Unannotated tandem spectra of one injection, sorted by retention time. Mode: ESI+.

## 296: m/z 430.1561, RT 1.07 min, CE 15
430.1532, 1.000
275.1032, 0.083
310.1385, 0.068
413.0237, 0.057
293.1051, 0.055
182.8592, 0.050
412.1411, 0.050
132.0424, 0.048
294.1110, 0.042
73.0140, 0.036
232.0912, 0.035
262.9971, 0.033
230.9273, 0.031
304.1724, 0.028
225.1462, 0.026
337.2806, 0.026

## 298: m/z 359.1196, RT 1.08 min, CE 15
249.1975, 1.000
359.1223, 0.792
112.9777, 0.493
334.0684, 0.388
327.3946, 0.313
341.1096, 0.274
200.9913, 0.244
331.6732, 0.244
276.9297, 0.239
307.8715, 0.229
192.1331, 0.199
328.9799, 0.199
58.9765, 0.194
273.1678, 0.174
350.8715, 0.174
337.0361, 0.164
123.0875, 0.159
223.0746, 0.149
215.1940, 0.144
240.8832, 0.144
271.1265, 0.144
284.9044, 0.144

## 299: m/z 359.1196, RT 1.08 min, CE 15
359.1185, 1.000
152.0522, 0.165
301.9864, 0.126
202.9488, 0.110
258.9364, 0.105
276.8732, 0.102
160.0297, 0.092
148.0763, 0.089
222.0696, 0.081
257.1153, 0.073
265.0169, 0.055
317.0631, 0.052
345.0435, 0.050
168.0617, 0.044
325.8715, 0.037

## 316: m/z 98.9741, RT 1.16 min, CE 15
94.3516, 1.000
92.0657, 0.818
90.2539, 0.303

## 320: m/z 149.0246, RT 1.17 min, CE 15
134.9549, 1.000
135.0027, 0.035
124.0772, 0.029
88.9303, 0.028
113.8793, 0.024
78.9833, 0.023

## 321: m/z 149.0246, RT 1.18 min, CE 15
131.1532, 1.000
105.1484, 0.564

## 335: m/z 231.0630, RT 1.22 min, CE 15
72.0790, 1.000
142.8244, 0.492
61.9754, 0.410
185.7969, 0.396
221.0920, 0.358
100.9371, 0.336
226.8766, 0.291
194.9051, 0.276
166.1217, 0.254
136.1496, 0.224
166.9726, 0.224
204.9270, 0.194
109.9367, 0.179
167.7935, 0.179
60.8891, 0.149
149.9238, 0.149
122.9695, 0.112
135.9448, 0.112

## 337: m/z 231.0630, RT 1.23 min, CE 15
132.0518, 1.000
143.9773, 0.674
172.9414, 0.435
158.9758, 0.413
95.9477, 0.391
183.1224, 0.365

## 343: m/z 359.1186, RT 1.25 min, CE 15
359.1184, 1.000
244.7558, 0.496
108.0338, 0.343
327.0405, 0.315
143.0725, 0.273
288.8817, 0.241
190.0634, 0.213
54.9350, 0.204
321.1677, 0.199
179.8013, 0.167
298.7742, 0.167
103.8735, 0.157
278.0098, 0.157
341.9698, 0.148
266.1255, 0.134
261.2388, 0.130
340.4112, 0.130
169.0133, 0.120
346.2590, 0.120
262.1124, 0.106
183.0504, 0.097
50.0712, 0.093

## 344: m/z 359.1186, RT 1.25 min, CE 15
359.1237, 1.000
359.1141, 0.677
258.8899, 0.247
290.0573, 0.198
305.0880, 0.190
347.0201, 0.175
224.9650, 0.172
320.9518, 0.154
222.0752, 0.141
282.9414, 0.115
299.9042, 0.115
221.0852, 0.107
307.9214, 0.107
272.8957, 0.104
289.9805, 0.076
55.0443, 0.073
250.1475, 0.057
260.9958, 0.055
318.3332, 0.052
239.0923, 0.047
347.2546, 0.044
250.8922, 0.042

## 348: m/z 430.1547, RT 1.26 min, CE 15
430.1559, 1.000
137.9263, 0.140
229.0781, 0.134
142.1767, 0.087
293.1078, 0.082
287.3295, 0.079
358.9817, 0.074
411.9512, 0.074
51.0689, 0.066
305.9763, 0.060
276.0789, 0.058
197.1077, 0.056
94.0645, 0.055
223.7470, 0.053
275.0959, 0.053
291.6842, 0.053
307.2238, 0.053
389.1315, 0.053
275.1099, 0.050
233.0979, 0.047
340.1124, 0.044
396.1997, 0.044

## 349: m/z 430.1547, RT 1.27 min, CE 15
430.1568, 1.000
128.1553, 0.183
405.4297, 0.183
67.9577, 0.172
252.0276, 0.143
275.0962, 0.143
415.1327, 0.143
368.6852, 0.136
209.1156, 0.117
292.1146, 0.117
326.9613, 0.114
87.9151, 0.113
417.1733, 0.103
332.8246, 0.095
192.9161, 0.092
361.1327, 0.088
193.7672, 0.084
293.1043, 0.084
295.6769, 0.084
298.2229, 0.077
261.8440, 0.073
232.0912, 0.066

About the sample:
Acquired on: Waters SYNAPT G2-S
